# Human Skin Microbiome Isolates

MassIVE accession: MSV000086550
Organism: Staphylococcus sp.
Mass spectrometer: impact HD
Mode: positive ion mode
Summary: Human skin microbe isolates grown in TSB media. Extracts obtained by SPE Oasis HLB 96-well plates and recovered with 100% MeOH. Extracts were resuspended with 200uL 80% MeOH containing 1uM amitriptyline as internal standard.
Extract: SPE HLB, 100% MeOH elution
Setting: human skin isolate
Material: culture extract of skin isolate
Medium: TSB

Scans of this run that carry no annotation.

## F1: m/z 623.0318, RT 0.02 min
++++ above 50% of base peak: 540.0043; 623.0317 | +++ 15-50%: 331.9439; 393.9637; 413.9711; 415.9666; 455.9827; 475.9902; 477.9856; 558.0152 | ++ 4-15%: 125.9645; 267.9273; 269.9236; 274.9189; 287.9352; 289.9306; 290.9153; 291.9264; 309.9403; 311.9361; 329.9483; 333.9396; 349.9553; 351.9514; 352.9354; 353.9460; 371.9595; 373.9566; 391.9672; 395.9594; 411.9758; 457.9783; 478.9838; 541.0070

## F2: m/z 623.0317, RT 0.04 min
++++ above 50% of base peak: 540.0039; 623.0317 | +++ 15-50%: 393.9630; 413.9701; 455.9823; 475.9900; 477.9852; 558.0148 | ++ 4-15%: 269.9225; 287.9355; 289.9303; 290.9155; 291.9265; 329.9484; 331.9444; 333.9397; 351.9511; 353.9452; 373.9560; 395.9582; 415.9662; 457.9785; 541.0062

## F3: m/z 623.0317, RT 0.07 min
++++ above 50% of base peak: 540.0040; 623.0313 | +++ 15-50%: 393.9632; 413.9703; 455.9822; 475.9885; 477.9850; 558.0152 | ++ 4-15%: 269.9229; 287.9351; 289.9311; 290.9145; 331.9437; 333.9378; 351.9505; 353.9469; 373.9559; 395.9599; 415.9660; 457.9782; 541.0063

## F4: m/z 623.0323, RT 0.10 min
++++ above 50% of base peak: 540.0042; 623.0316 | +++ 15-50%: 393.9637; 413.9707; 415.9663; 455.9828; 475.9897; 477.9848; 558.0153 | ++ 4-15%: 125.9641; 269.9235; 287.9353; 289.9304; 290.9149; 291.9260; 311.9365; 329.9485; 331.9433; 351.9503; 353.9466; 373.9557; 395.9605; 457.9791; 478.9832; 541.0068

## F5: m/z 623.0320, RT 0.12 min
++++ above 50% of base peak: 540.0036; 623.0313 | +++ 15-50%: 393.9635; 413.9700; 455.9827; 475.9893; 477.9851; 558.0150 | ++ 4-15%: 125.9644; 269.9233; 287.9350; 289.9304; 290.9134; 291.9250; 329.9485; 331.9432; 333.9394; 351.9514; 353.9459; 373.9569; 395.9597; 415.9663; 457.9794; 541.0048

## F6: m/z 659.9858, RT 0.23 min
++++ above 50% of base peak: 191.0574; 219.0643 | +++ 15-50%: 104.9626; 177.0409; 186.9740; 207.0309; 230.9215; 240.9507; 244.9367; 254.9657 | ++ 4-15%: 90.9439; 96.8918; 133.9950; 149.9907; 158.9418; 164.0064; 172.9583; 177.0024; 192.0609; 193.0151; 200.0217; 203.0347; 213.9846; 226.9330; 235.0396; 246.8972; 246.9331; 268.9004; 268.9832; 280.0789; 284.8732; 295.9970; 355.0742; 365.0950; 382.0852; 387.1693

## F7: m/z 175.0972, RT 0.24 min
++++ above 50% of base peak: 70.0300 | +++ 15-50%: 100.9785; 118.0586; 118.9908 | ++ 4-15%: 84.0484; 114.9950; 116.0418; 121.0051; 130.0713; 133.0071; 137.0034; 138.9985; 151.0240; 175.0975

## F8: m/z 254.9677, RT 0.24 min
++++ above 50% of base peak: 195.0927 | +++ 15-50%: 125.0435; 167.0951; 196.0958 | ++ 4-15%: 98.0289; 168.0983; 194.1092

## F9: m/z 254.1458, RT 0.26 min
++++ above 50% of base peak: 195.0931 | +++ 15-50%: 125.0438; 167.0955 | ++ 4-15%: 98.0293; 194.1089; 196.0963; 254.1460

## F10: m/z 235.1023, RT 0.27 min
++++ above 50% of base peak: 110.0421 | +++ 15-50%: 162.0796; 235.1023 | ++ 4-15%: 82.0194; 83.0273; 93.0131; 154.0500; 166.0382; 207.1054; 217.0902

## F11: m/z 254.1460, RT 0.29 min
++++ above 50% of base peak: 195.0931 | +++ 15-50%: 125.0439; 167.0955 | ++ 4-15%: 70.0299; 98.0293; 194.1092; 196.0965; 254.1462

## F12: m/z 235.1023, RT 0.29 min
++++ above 50% of base peak: 110.0422 | +++ 15-50%: 162.0798; 235.1024 | ++ 4-15%: 70.0299; 82.0193; 83.0272; 93.0134; 154.0499; 166.0382; 207.1052; 217.0909

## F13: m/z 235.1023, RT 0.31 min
++++ above 50% of base peak: 110.0423 | +++ 15-50%: 162.0799; 235.1023 | ++ 4-15%: 70.0300; 82.0193; 83.0273; 93.0130; 121.0116; 146.0354; 154.0497; 166.0383; 207.1049; 217.0899

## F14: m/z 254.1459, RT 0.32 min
++++ above 50% of base peak: 195.0930 | +++ 15-50%: 125.0439; 167.0956 | ++ 4-15%: 70.0299; 98.0293; 194.1088; 196.0961; 254.1458

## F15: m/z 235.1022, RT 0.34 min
++++ above 50% of base peak: 110.0421; 235.1022 | +++ 15-50%: 162.0796 | ++ 4-15%: 70.0297; 82.0193; 83.0271; 93.0132; 121.0120; 154.0497; 166.0384; 207.1052; 217.0903

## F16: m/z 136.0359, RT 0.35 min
++++ above 50% of base peak: 119.0072 | +++ 15-50%: 91.9928; 136.0360 | ++ 4-15%: 94.0087; 109.0216; 120.0091

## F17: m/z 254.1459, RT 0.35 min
++++ above 50% of base peak: 195.0929 | +++ 15-50%: 125.0438; 167.0953 | ++ 4-15%: 70.0298; 98.0293; 194.1088; 196.0963; 254.1458

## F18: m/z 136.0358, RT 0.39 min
++++ above 50% of base peak: 119.0073 | +++ 15-50%: 91.9929; 136.0356 | ++ 4-15%: 91.0226; 94.0086; 109.0215; 120.0086

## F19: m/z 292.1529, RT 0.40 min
++++ above 50% of base peak: 84.0480; 107.0197; 120.0527; 136.0496; 275.1251 | +++ 15-50%: 85.0068; 110.0423; 112.0471; 129.0751; 146.0351; 202.1034; 247.1279 | ++ 4-15%: 70.0295; 84.0111; 86.0640; 91.0223; 103.0236; 113.0061; 114.0138; 119.0214; 130.0599; 135.0415; 137.0531; 141.0761; 147.0196; 147.0869; 156.0535; 163.0632; 166.0644; 169.0745; 174.0331; 191.0611; 219.0586; 230.1014; 276.1269; 292.1516

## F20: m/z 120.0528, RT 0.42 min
++++ above 50% of base peak: 91.0225; 103.0241 | +++ 15-50%: 77.0040; 105.0154; 120.0525 | ++ 4-15%: 95.0173; 102.0172; 104.0277; 118.0383

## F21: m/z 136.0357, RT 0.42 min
++++ above 50% of base peak: 119.0073 | +++ 15-50%: 91.9930; 136.0358 | ++ 4-15%: 91.0226; 94.0077; 120.0108

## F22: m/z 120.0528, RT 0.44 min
++++ above 50% of base peak: 91.0223; 103.0244 | +++ 15-50%: 77.0045; 95.0181; 102.0161; 105.0151; 118.0381 | ++ 4-15%: 65.0032; 81.0002; 92.0246; 93.0367; 104.0277; 120.0520

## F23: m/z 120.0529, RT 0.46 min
++++ above 50% of base peak: 91.0223; 103.0244 | +++ 15-50%: 77.0047; 120.0526 | ++ 4-15%: 65.0048; 92.0258; 95.0175; 102.0161; 104.0265; 105.0150; 118.0378

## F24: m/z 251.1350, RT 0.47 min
++++ above 50% of base peak: 195.0927 | +++ 15-50%: 110.0420; 125.0437; 167.0954 | ++ 4-15%: 70.0301; 84.0477; 98.0293; 120.0535; 136.0503; 178.1125; 194.1090; 196.0964; 251.1349

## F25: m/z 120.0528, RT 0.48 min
++++ above 50% of base peak: 91.0222; 103.0241 | +++ 15-50%: 77.0044; 105.0150 | ++ 4-15%: 78.0109; 95.0189; 102.0158; 104.0287; 118.0364; 120.0536

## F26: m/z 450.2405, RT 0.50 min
++++ above 50% of base peak: 157.0850; 303.1653; 450.2401 | +++ 15-50%: 70.0297; 112.0579; 115.0581; 129.0757; 140.0564; 166.0637; 240.1291; 276.1210; 286.1377; 433.2129 | ++ 4-15%: 84.0475; 110.0421; 120.0528; 127.0599; 136.0492; 147.0517; 155.0573; 158.0692; 158.0877; 175.0973; 181.0765; 191.0616; 226.1012; 231.0963; 242.1695; 244.1499; 257.1571; 268.1246; 277.1060; 285.1535; 287.1407; 304.1676; 434.2178

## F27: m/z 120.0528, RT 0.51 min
++++ above 50% of base peak: 103.0241 | +++ 15-50%: 77.0043; 91.0221; 105.0132; 120.0526 | ++ 4-15%: 65.0035; 80.9988; 92.0258; 95.0179; 102.0181; 104.0276; 118.0369

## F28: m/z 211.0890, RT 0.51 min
++++ above 50% of base peak: 98.0292; 114.0262; 211.0891 | +++ 15-50%: 70.0295; 86.0273; 146.0355 | ++ 4-15%: 68.0139; 84.0479; 91.0224; 96.0136; 110.0423; 118.0365; 120.0174; 120.0523; 124.0484; 132.0176; 134.0347; 152.0465; 165.0796; 167.0946; 168.0333; 170.0475 | + below 4%: 84.0110; 94.0342; 115.0283; 136.0495; 154.0479; 181.0757; 186.0455

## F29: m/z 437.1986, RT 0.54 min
++++ above 50% of base peak: 136.0500; 203.0833 | +++ 15-50%: 70.0300; 207.0939 | ++ 4-15%: 84.0480; 110.0423; 115.0580; 127.0595; 129.0753; 137.0533; 141.0769; 147.0520; 155.0575; 156.0537; 169.0759; 169.1107; 181.0757; 204.0868; 208.0949; 209.0745; 212.1206; 226.1018; 244.1130; 269.1465

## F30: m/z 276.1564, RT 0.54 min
++++ above 50% of base peak: 91.0224; 120.0529; 175.0649; 259.1287 | +++ 15-50%: 84.0479; 112.0470; 113.0055; 130.0386; 136.0498; 146.0351; 186.1070; 231.1318 | ++ 4-15%: 70.0297; 85.0060; 86.0639; 92.0257; 103.0239; 107.0202; 110.0422; 116.0422; 119.0212; 119.0447; 121.0554; 129.0749; 143.0584; 147.0677; 158.0353; 168.0665; 169.0770; 176.0681; 203.0628; 204.0686; 214.1041; 260.1340; 276.1570

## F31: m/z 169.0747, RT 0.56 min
++++ above 50% of base peak: 70.0299 | +++ 15-50%: 72.0094; 96.0494; 98.0289; 169.0746 | ++ 4-15%: 103.0248; 104.0270; 120.0537; 121.0555; 124.0479; 130.0392; 134.0342; 141.0761; 152.0472; 154.0491

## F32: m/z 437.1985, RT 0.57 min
++++ above 50% of base peak: 136.0498; 203.0834 | +++ 15-50%: 70.0298; 207.0942 | ++ 4-15%: 110.0418; 115.0578; 127.0590; 129.0758; 137.0526; 155.0578; 156.0531; 169.1109; 204.0867; 212.1211; 269.1464

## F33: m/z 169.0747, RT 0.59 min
++++ above 50% of base peak: 70.0296 | +++ 15-50%: 72.0092; 96.0499; 98.0293; 134.0345; 169.0753 | ++ 4-15%: 71.0322; 115.0256; 121.0503; 124.0476; 130.0376; 141.0779; 152.0464; 154.0499; 167.0593

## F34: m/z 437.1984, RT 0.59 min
++++ above 50% of base peak: 136.0499; 203.0835 | +++ 15-50%: 70.0297; 207.0940 | ++ 4-15%: 110.0419; 115.0579; 127.0597; 129.0759; 137.0533; 155.0574; 156.0536; 204.0864; 212.1207; 269.1468

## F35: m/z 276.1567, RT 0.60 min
++++ above 50% of base peak: 91.0224; 120.0529; 175.0649; 259.1291 | +++ 15-50%: 84.0480; 112.0468; 113.0058; 130.0387; 136.0499; 186.1075; 231.1322 | ++ 4-15%: 70.0297; 92.0261; 103.0242; 107.0197; 110.0419; 116.0422; 119.0217; 119.0449; 121.0567; 129.0756; 146.0347; 147.0671; 157.0523; 158.0370; 168.0670; 176.0676; 187.1109; 203.0625; 204.0693; 214.1038; 260.1319; 276.1569

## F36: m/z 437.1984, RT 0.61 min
++++ above 50% of base peak: 136.0500; 203.0834 | +++ 15-50%: 70.0297; 207.0939 | ++ 4-15%: 86.0640; 110.0422; 115.0583; 127.0596; 129.0753; 137.0532; 141.0767; 155.0577; 156.0536; 169.1111; 204.0869; 208.0955; 212.1207; 269.1469

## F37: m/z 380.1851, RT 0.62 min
++++ above 50% of base peak: 110.0422; 156.0531 | +++ 15-50%: 197.1087 | ++ 4-15%: 84.0117; 86.0637; 111.0451; 129.0754; 136.0497; 157.0563; 380.1847

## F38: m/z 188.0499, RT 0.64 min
++++ above 50% of base peak: 118.0371; 143.0478 | +++ 15-50%: 91.0225; 115.0257; 117.0301; 142.0400; 144.0550; 146.0352 | ++ 4-15%: 116.0319; 119.0400; 170.0380

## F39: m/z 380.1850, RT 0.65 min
++++ above 50% of base peak: 110.0421; 156.0532 | +++ 15-50%: 197.1086 | ++ 4-15%: 84.0113; 86.0639; 111.0447; 129.0755; 136.0502; 157.0560; 380.1846

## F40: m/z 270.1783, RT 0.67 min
++++ above 50% of base peak: 183.1282; 211.1255 | +++ 15-50%: 98.0292; 141.0770 | ++ 4-15%: 86.0636; 110.0325; 113.0785; 138.1018; 166.1001; 184.1311; 212.1285; 253.1503; 270.1772
